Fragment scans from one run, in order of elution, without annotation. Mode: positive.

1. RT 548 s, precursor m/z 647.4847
MZ <- c(647.4898, 337.0989, 645.4758, 629.4574, 297.2921, 177.1260, 645.3876, 313.2717, 339.2880, 355.2859, 385.3113, 309.0970, 631.4900, 125.0987, 364.3043, 560.3802, 559.3275, 631.6248, 393.2331, 631.4126, 83.0661, 177.1593)
abundance <- c(1000, 553, 303, 273, 252, 240, 219, 207, 179, 179, 174, 167, 160, 158, 158, 158, 153, 153, 151, 151, 146, 144)

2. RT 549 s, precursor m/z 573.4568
MZ <- c(573.4511, 319.2161, 571.4724, 291.2030, 401.3496, 337.1045, 571.4128, 95.0847, 538.4341, 314.2609, 217.0918, 400.3170, 118.0884, 133.0895, 447.2888, 281.2361, 308.1838, 292.1689, 293.2476, 295.2729, 196.8646, 571.5194)
abundance <- c(1000, 86, 82, 63, 63, 58, 49, 47, 46, 46, 44, 44, 42, 41, 41, 38, 37, 36, 36, 35, 34, 34)

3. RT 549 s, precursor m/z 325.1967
MZ <- c(323.2954, 237.1419, 323.2038, 140.1507, 137.0002, 285.2977, 259.2014, 123.0433, 291.1965, 283.0967)
abundance <- c(1000, 849, 810, 798, 772, 608, 468, 456, 430, 316)

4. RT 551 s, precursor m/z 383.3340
MZ <- c(383.3304, 247.2402, 312.3270, 175.0791, 127.1144, 176.0934, 175.1154, 95.0853, 135.0923, 161.0984, 97.0724, 155.0716, 173.1380, 151.1441, 124.0906, 349.3453, 195.1795, 191.1722, 164.1087, 107.0468, 220.1970, 149.1365)
abundance <- c(1000, 77, 69, 60, 56, 51, 51, 49, 47, 47, 46, 46, 46, 41, 39, 38, 37, 35, 34, 32, 31, 31)

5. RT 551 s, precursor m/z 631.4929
MZ <- c(631.4861, 629.4696, 337.2806, 229.1494, 231.2089, 422.3075, 254.0503, 351.2510, 167.1426, 629.3976, 153.1312, 259.2107, 340.2906, 503.3571, 280.2321, 323.3080, 91.0551, 349.2602, 332.2309, 173.1319, 289.1832, 293.1926)
abundance <- c(1000, 292, 117, 107, 95, 80, 79, 72, 70, 67, 66, 66, 66, 66, 64, 63, 62, 60, 59, 58, 58, 58)

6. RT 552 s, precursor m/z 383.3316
MZ <- c(383.3271, 312.3287, 338.3543, 133.0977, 93.0726, 247.2487, 107.0853, 175.1092, 191.1850, 95.0892, 203.1355, 381.2429, 281.2182, 256.2686, 197.1432, 163.1174, 178.1689, 247.1958, 245.2179, 173.1184, 173.0944, 189.1150)
abundance <- c(1000, 92, 72, 62, 57, 52, 50, 48, 45, 42, 42, 41, 40, 40, 38, 37, 36, 36, 34, 33, 32, 32)

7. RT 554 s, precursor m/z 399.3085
MZ <- c(399.3076, 397.3611, 111.1234, 299.2696, 138.0762, 173.0960, 313.2656, 397.2635, 187.1113, 298.8821, 204.1787, 203.1429)
abundance <- c(1000, 170, 148, 137, 119, 107, 107, 94, 84, 74, 70, 68)

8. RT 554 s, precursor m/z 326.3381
MZ <- c(326.3387, 239.2229, 308.3260, 86.0847, 309.3356, 205.1489, 116.1004, 278.1335, 88.1109, 95.0848, 252.2521, 86.1053, 175.1111, 234.0449, 265.2176, 172.8456, 218.8771, 186.1082, 240.1988, 240.2462, 183.1290, 84.0851)
abundance <- c(1000, 301, 266, 193, 136, 89, 85, 83, 82, 81, 81, 72, 67, 67, 65, 64, 64, 63, 60, 60, 57, 54)

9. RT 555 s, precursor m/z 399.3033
MZ <- c(399.3008, 397.2796, 121.0655, 147.0733, 163.1032, 222.2359, 199.0720, 123.0583, 235.1854, 373.3551, 227.1347, 188.1387, 299.1503, 381.3063, 355.1986, 175.1139, 396.8755)
abundance <- c(1000, 182, 171, 158, 158, 155, 141, 128, 125, 120, 114, 111, 111, 109, 101, 73, 54)

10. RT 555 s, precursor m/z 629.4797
MZ <- c(629.4755, 627.4230, 319.2183, 347.2083, 335.2570, 351.2683, 280.2281, 386.3102, 591.4619, 100.0493, 132.0958, 343.1268, 129.1458, 250.2269, 155.1068, 184.0719, 314.2052, 330.1927, 348.2563, 428.9836, 547.4468, 213.1045)
abundance <- c(1000, 145, 120, 104, 94, 83, 82, 78, 74, 73, 73, 73, 72, 65, 59, 59, 58, 58, 58, 58, 58, 53)

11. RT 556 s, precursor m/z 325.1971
MZ <- c(325.1980, 239.2332, 307.2610, 86.0889, 279.1829, 323.1585, 240.2203, 130.8381, 214.0575, 309.3188, 157.1504, 306.1837, 323.2675, 308.3419, 183.1483, 309.2212, 270.1075, 308.3189)
abundance <- c(1000, 125, 106, 98, 94, 94, 88, 85, 83, 72, 70, 68, 65, 63, 57, 52, 42, 28)

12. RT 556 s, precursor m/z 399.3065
MZ <- c(399.3043, 397.2816, 397.3662, 135.0839, 195.2009, 97.0974, 246.2162, 265.1786, 255.1310, 380.3545)
abundance <- c(1000, 208, 172, 156, 121, 116, 98, 71, 36, 36)

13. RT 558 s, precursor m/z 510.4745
MZ <- c(236.2366, 492.4804, 264.2654, 493.4761, 237.2328, 494.4897, 213.1492, 254.2511, 236.1934, 474.4587, 491.3775, 237.1361, 475.4610, 265.2632, 491.4268, 282.2865, 175.0561, 268.2455, 298.2714, 264.2134, 229.1386, 339.2548)
abundance <- c(1000, 754, 467, 331, 321, 216, 186, 182, 179, 115, 110, 99, 90, 88, 88, 87, 82, 82, 82, 78, 76, 76)

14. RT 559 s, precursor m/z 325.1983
MZ <- c(325.1973, 308.3334, 197.1364, 198.1942, 308.3019, 307.2513, 253.1624, 205.1934, 239.2457, 252.2529, 256.2545, 323.1787, 240.9054)
abundance <- c(1000, 122, 100, 96, 79, 72, 66, 62, 60, 57, 57, 39, 34)

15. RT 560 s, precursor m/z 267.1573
MZ <- c(181.1588, 249.1564)
abundance <- c(1000, 220)

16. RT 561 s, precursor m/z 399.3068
MZ <- c(399.3099, 397.2296, 123.1165, 310.3137, 397.3297, 333.9524, 337.2378, 397.4178, 303.1696, 383.3517, 187.0676, 299.1567, 190.7924)
abundance <- c(1000, 257, 171, 168, 162, 153, 142, 133, 124, 115, 112, 77, 38)

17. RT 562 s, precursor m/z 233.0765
MZ <- c(233.0769)
abundance <- c(1000)

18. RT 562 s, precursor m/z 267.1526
MZ <- c(267.1555, 247.2053, 251.1570)
abundance <- c(1000, 124, 121)

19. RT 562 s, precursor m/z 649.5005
MZ <- c(337.1023, 649.5047, 533.3532, 407.2665, 647.4806, 338.1153, 122.0661, 467.2860, 427.3041, 631.4881, 149.0553, 280.2760, 300.1091, 510.3189, 477.3447, 449.3126, 534.3990, 212.0602, 281.1329, 174.1253, 277.1453, 647.4407)
abundance <- c(1000, 635, 170, 139, 135, 124, 118, 99, 87, 86, 80, 80, 75, 74, 71, 69, 69, 65, 65, 64, 64, 64)

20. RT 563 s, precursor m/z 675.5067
MZ <- c(675.5074, 559.3828, 365.1337, 560.4127, 657.5012, 295.2267, 337.0974, 433.2918, 560.3589, 323.2974, 673.4659, 496.4048, 407.2818, 353.2510, 393.2563, 619.5660, 293.2164, 658.3708, 115.0773, 428.2946, 503.3974, 360.2811)
abundance <- c(1000, 471, 228, 141, 134, 114, 109, 107, 100, 79, 75, 73, 72, 69, 65, 64, 63, 61, 58, 58, 58, 57)

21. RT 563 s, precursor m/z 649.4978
MZ <- c(337.0964, 647.4167, 647.5264, 338.0822, 185.1073, 519.3308, 476.2823, 520.3734, 313.2633, 495.4088, 151.0249, 493.3372, 407.1532, 169.0563, 355.1606, 510.3050, 349.1644, 647.4858, 208.1702, 478.3602, 337.0115, 628.5657)
abundance <- c(1000, 188, 162, 151, 127, 127, 116, 114, 108, 108, 102, 102, 100, 97, 97, 97, 94, 94, 92, 92, 91, 89)

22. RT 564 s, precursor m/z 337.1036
MZ <- c(337.0998, 335.1288, 335.2161, 205.1917, 191.1769, 303.3113, 169.0947, 170.1541, 135.1199, 263.2320, 114.0951, 187.1435, 237.1852, 321.3100, 189.0265, 255.1612, 277.1547, 296.2867, 307.2755)
abundance <- c(1000, 27, 27, 24, 24, 22, 21, 20, 20, 19, 18, 18, 18, 15, 14, 13, 13, 8, 8)

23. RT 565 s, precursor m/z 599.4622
MZ <- c(599.4594, 319.2267, 341.2958, 117.0914, 279.2363, 175.1365, 596.5129, 165.1022, 317.2047, 318.2026, 297.2659, 447.2792, 116.0701, 146.0993, 261.0910, 316.1743, 559.4081, 121.1042, 187.1022, 561.2886, 597.4482, 198.0758)
abundance <- c(1000, 353, 323, 277, 207, 196, 194, 177, 174, 172, 166, 148, 146, 146, 146, 133, 131, 124, 120, 115, 115, 113)

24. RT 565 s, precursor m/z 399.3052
MZ <- c(166.1380, 397.3629, 394.1795)
abundance <- c(1000, 979, 234)

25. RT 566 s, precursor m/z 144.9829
MZ <- c(121.9658, 144.9813, 103.9459, 122.1477, 104.0239)
abundance <- c(1000, 843, 97, 45, 43)

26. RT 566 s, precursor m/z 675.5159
MZ <- c(675.5173, 365.1353, 545.3831, 337.1066, 673.5073, 673.4517, 559.3979, 211.0349, 503.3709, 561.4160, 336.1310, 149.0794, 337.2337, 368.1791, 395.2450, 449.2767, 319.1516, 519.3770, 198.0534, 353.2630, 657.4911, 313.2872)
abundance <- c(1000, 247, 236, 147, 135, 89, 85, 81, 76, 74, 72, 71, 68, 65, 62, 62, 59, 55, 54, 54, 51, 50)

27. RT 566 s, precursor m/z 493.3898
MZ <- c(293.2128, 167.1592, 281.2443, 277.2087, 183.1445, 193.1623, 173.0930, 202.1787, 145.1031, 279.2370, 184.0749, 244.2140, 268.1689, 213.0928, 478.2674, 401.3352, 258.2093, 173.1221, 370.2075, 476.9250, 476.3380, 475.3875)
abundance <- c(1000, 937, 760, 747, 734, 734, 697, 659, 646, 583, 507, 507, 507, 481, 481, 456, 443, 418, 418, 367, 342, 329)

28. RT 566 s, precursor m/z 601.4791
MZ <- c(601.4803, 599.4626, 319.2160, 599.4180, 317.2025, 229.1427, 269.2401, 380.7081, 233.1564, 109.0954, 582.4838, 447.2966, 161.1283, 123.1059, 554.8483, 253.1842, 311.1810, 421.7949, 496.4334, 229.1072, 327.1825, 365.1047)
abundance <- c(1000, 455, 249, 220, 135, 123, 118, 118, 100, 92, 78, 77, 73, 72, 72, 70, 69, 69, 68, 65, 65, 65)

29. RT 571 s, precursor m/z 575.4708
MZ <- c(297.2364, 337.0909, 97.0986, 279.2267, 163.1523, 321.2704, 279.2026, 95.0922, 298.2332, 137.1000, 184.1692, 183.1400, 137.1258, 137.9948, 109.1008, 303.1299, 246.2091, 213.1249, 321.2333, 295.2261, 319.2605, 121.0837)
abundance <- c(1000, 755, 415, 380, 360, 345, 335, 315, 315, 310, 310, 300, 290, 290, 270, 245, 240, 235, 235, 230, 225, 220)

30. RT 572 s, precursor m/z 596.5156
MZ <- c(297.2425, 298.2509, 313.2690, 279.2256, 183.1350, 117.0922, 297.1774, 252.2309, 261.2213, 173.1329, 244.2201, 337.2811, 183.1190, 100.1149, 251.2131, 577.3712, 308.2716, 166.1566, 280.2392, 313.1258, 314.2795, 233.2322)
abundance <- c(1000, 376, 267, 258, 200, 159, 158, 151, 143, 111, 109, 109, 107, 102, 101, 101, 99, 97, 97, 94, 94, 91)

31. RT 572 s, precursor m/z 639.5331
MZ <- c(297.2394, 279.2318, 280.2329, 297.2044, 298.2501, 233.2325, 637.5161, 298.2233, 325.1511, 355.1992, 243.1948, 261.2244, 251.2311, 326.2008, 251.1401, 325.1964, 151.1413, 280.1927, 174.0819, 562.3904, 311.2933, 337.1190)
abundance <- c(1000, 341, 186, 158, 135, 104, 93, 92, 85, 81, 77, 74, 65, 65, 58, 58, 55, 53, 49, 49, 47, 47)

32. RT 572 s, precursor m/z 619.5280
MZ <- c(601.5055, 619.5220, 602.5269, 617.5204, 109.1051, 353.2929, 135.1111, 601.4174, 357.3495, 323.2833, 545.4767, 427.2503, 299.2373, 293.2686, 207.0919, 339.2755, 528.4950, 366.3416, 517.4520, 159.1073, 217.1971, 250.8956)
abundance <- c(1000, 535, 360, 156, 143, 139, 136, 130, 127, 123, 123, 117, 115, 113, 111, 111, 107, 105, 105, 99, 99, 99)

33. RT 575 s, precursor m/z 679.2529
MZ <- c(365.1356, 337.1039, 677.5344, 365.0891, 366.1267, 676.4867, 367.1353, 325.2966, 338.1044, 264.2583, 494.3651, 275.1878, 284.1600, 115.0738, 94.0368, 184.0756, 664.4783, 677.4099, 283.2362, 366.0107, 495.3763, 676.5528)
abundance <- c(1000, 481, 154, 148, 134, 106, 100, 90, 87, 85, 85, 76, 76, 75, 72, 72, 71, 71, 70, 70, 70, 70)

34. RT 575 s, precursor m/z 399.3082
MZ <- c(399.3081, 242.1878, 161.1366, 191.1838, 397.3999, 125.1356, 397.2835, 183.1074)
abundance <- c(1000, 127, 124, 120, 93, 90, 61, 44)

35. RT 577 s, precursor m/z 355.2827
MZ <- c(355.2868, 193.1620, 287.1850, 271.1625, 76.9141, 227.1681, 222.0422, 353.2592, 263.2198, 183.2121, 185.1577, 210.9961, 182.8231)
abundance <- c(1000, 130, 128, 126, 121, 100, 98, 98, 91, 77, 74, 58, 47)

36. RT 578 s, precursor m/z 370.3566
MZ <- c(370.3577, 233.2191, 235.2236, 314.2745, 137.1284, 173.1337, 119.0879, 88.1054, 176.1522, 193.1650, 258.2174, 368.3769, 368.1789, 161.0953, 161.1295, 203.1666, 261.2707, 111.9374, 175.1538, 351.1311, 237.0731)
abundance <- c(1000, 416, 399, 393, 382, 377, 348, 343, 337, 320, 281, 281, 275, 258, 258, 253, 242, 225, 219, 163, 96)

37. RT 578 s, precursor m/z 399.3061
MZ <- c(399.3110, 333.0426, 130.1454, 304.8150)
abundance <- c(1000, 111, 74, 46)

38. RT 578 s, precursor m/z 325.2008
MZ <- c(323.2950, 290.1800, 323.1713, 274.2527, 309.2041)
abundance <- c(1000, 520, 493, 320, 267)

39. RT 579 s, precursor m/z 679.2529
MZ <- c(365.1361, 337.0981, 366.1325, 338.1273, 338.0873, 130.1306, 677.5662, 366.0743, 337.0677, 509.3468, 425.2727, 181.1273, 159.1113, 559.4001, 340.1443, 432.3452, 193.1236, 399.3396, 508.3727, 425.1964, 677.5236, 339.1074)
abundance <- c(1000, 365, 303, 128, 112, 110, 95, 91, 90, 90, 81, 79, 77, 77, 76, 73, 72, 69, 69, 66, 66, 62)

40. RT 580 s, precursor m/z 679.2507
MZ <- c(365.1357, 337.1066, 366.1451, 338.1134, 338.0840, 365.0262, 383.3488, 366.0347, 173.0962, 399.2437, 268.1794, 250.1302, 228.1050, 337.2767, 275.2437, 399.2023, 677.6161, 351.1940, 520.4787, 252.2694, 280.2083, 149.1032)
abundance <- c(1000, 386, 265, 100, 89, 79, 78, 76, 75, 75, 70, 66, 65, 64, 63, 63, 63, 62, 62, 61, 58, 56)

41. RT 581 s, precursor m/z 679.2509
MZ <- c(365.1326, 337.1055, 677.5393, 366.1357, 338.1051, 171.0969, 173.1181, 88.1027, 677.4868, 676.4680, 368.0909, 521.3279, 245.2174, 675.5213, 289.1383, 117.0961, 367.1427, 663.4398, 509.3863, 403.9950, 507.3896, 676.5299)
abundance <- c(1000, 699, 235, 196, 158, 97, 97, 91, 89, 74, 72, 72, 69, 69, 68, 64, 64, 64, 62, 60, 58, 57)

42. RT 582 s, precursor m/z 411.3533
MZ <- c(411.3584, 107.0832, 225.1204, 177.1619, 199.1536, 167.1805, 393.3279, 409.2580, 114.0820, 409.7422, 83.0764)
abundance <- c(1000, 98, 87, 80, 72, 60, 57, 51, 34, 30, 20)

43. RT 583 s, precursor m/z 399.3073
MZ <- c(399.3096, 397.2383, 203.1095, 319.2849, 397.2022, 227.1314, 224.1060, 215.1632, 359.0937, 397.2936, 397.3329, 390.7603)
abundance <- c(1000, 171, 169, 160, 132, 118, 115, 101, 98, 93, 90, 53)

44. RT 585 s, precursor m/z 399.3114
MZ <- c(369.2177, 397.2860, 191.1924, 339.1082, 171.0858, 309.3201)
abundance <- c(1000, 1000, 622, 603, 566, 566)

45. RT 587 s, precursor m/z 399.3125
MZ <- c(328.0300, 383.3383, 397.2487, 94.0746)
abundance <- c(1000, 810, 396, 224)

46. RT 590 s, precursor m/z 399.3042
MZ <- c(399.3064, 383.3226, 397.3525, 299.1467, 189.1228, 338.0718, 397.2346, 369.1339, 381.4034, 339.1155, 209.2343, 218.9817, 303.2275)
abundance <- c(1000, 126, 117, 99, 88, 86, 83, 70, 65, 61, 56, 25, 23)

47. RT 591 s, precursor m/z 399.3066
MZ <- c(399.3035, 233.2391, 383.2190, 283.2869, 386.7249)
abundance <- c(1000, 149, 101, 70, 39)

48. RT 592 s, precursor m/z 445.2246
MZ <- c(443.3318, 271.1172, 389.1656, 280.1593, 389.1403, 443.3839, 179.0719, 443.1825, 443.2603, 167.0938, 427.2651, 421.1665, 234.0680, 163.0705, 259.0387, 333.0953, 343.1602, 315.0892, 241.1653, 424.9629)
abundance <- c(1000, 250, 238, 223, 219, 215, 208, 192, 192, 188, 185, 169, 158, 131, 115, 115, 108, 104, 92, 50)

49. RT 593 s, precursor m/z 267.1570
MZ <- c(267.1555, 249.1248, 198.9900, 239.1324, 249.8306)
abundance <- c(1000, 126, 96, 73, 24)

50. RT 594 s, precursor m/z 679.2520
MZ <- c(365.1342, 337.1033, 366.1379, 338.0963, 365.0468, 367.1451, 367.1230)
abundance <- c(1000, 723, 268, 150, 68, 60, 43)

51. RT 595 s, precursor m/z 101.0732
MZ <- c(101.0696, 101.1771, 101.1267)
abundance <- c(1000, 101, 60)

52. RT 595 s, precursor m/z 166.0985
MZ <- c(166.0997, 125.0888, 124.0756)
abundance <- c(1000, 201, 148)

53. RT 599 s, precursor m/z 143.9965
MZ <- c(121.9659, 122.0189, 103.9512, 105.0374, 117.9772, 132.9726, 102.9729, 116.9723, 121.9312, 120.9806, 92.9300, 114.9585, 131.9119, 135.9638, 123.9469, 140.0074, 122.0972, 131.9602, 133.9651, 126.0250, 117.8409)
abundance <- c(1000, 522, 339, 327, 323, 311, 275, 263, 263, 235, 231, 215, 215, 203, 175, 167, 139, 100, 96, 88, 80)

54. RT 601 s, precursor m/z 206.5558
MZ <- c(105.0314, 162.0045, 125.9919, 104.9302, 174.1172, 160.9855, 166.9793, 200.9964, 183.0072, 135.9574, 143.9534, 153.9066, 106.0366, 102.9745, 167.0083, 153.9421, 202.9438, 143.9364, 178.9808, 201.9911, 200.9453, 143.9986)
abundance <- c(1000, 333, 245, 203, 198, 186, 186, 183, 180, 165, 165, 165, 150, 142, 142, 124, 121, 115, 115, 115, 112, 106)

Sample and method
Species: Homo sapiens
Acquired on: maXis
Preparation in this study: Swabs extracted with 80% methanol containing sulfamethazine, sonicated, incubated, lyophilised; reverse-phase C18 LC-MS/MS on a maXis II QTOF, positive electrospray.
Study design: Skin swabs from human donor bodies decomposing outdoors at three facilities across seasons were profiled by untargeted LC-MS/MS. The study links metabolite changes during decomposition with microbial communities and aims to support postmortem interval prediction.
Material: skin swab
Treatment: decomposition of donor body outdoors
Clinical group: deceased
Extract: 80% methanol
Method: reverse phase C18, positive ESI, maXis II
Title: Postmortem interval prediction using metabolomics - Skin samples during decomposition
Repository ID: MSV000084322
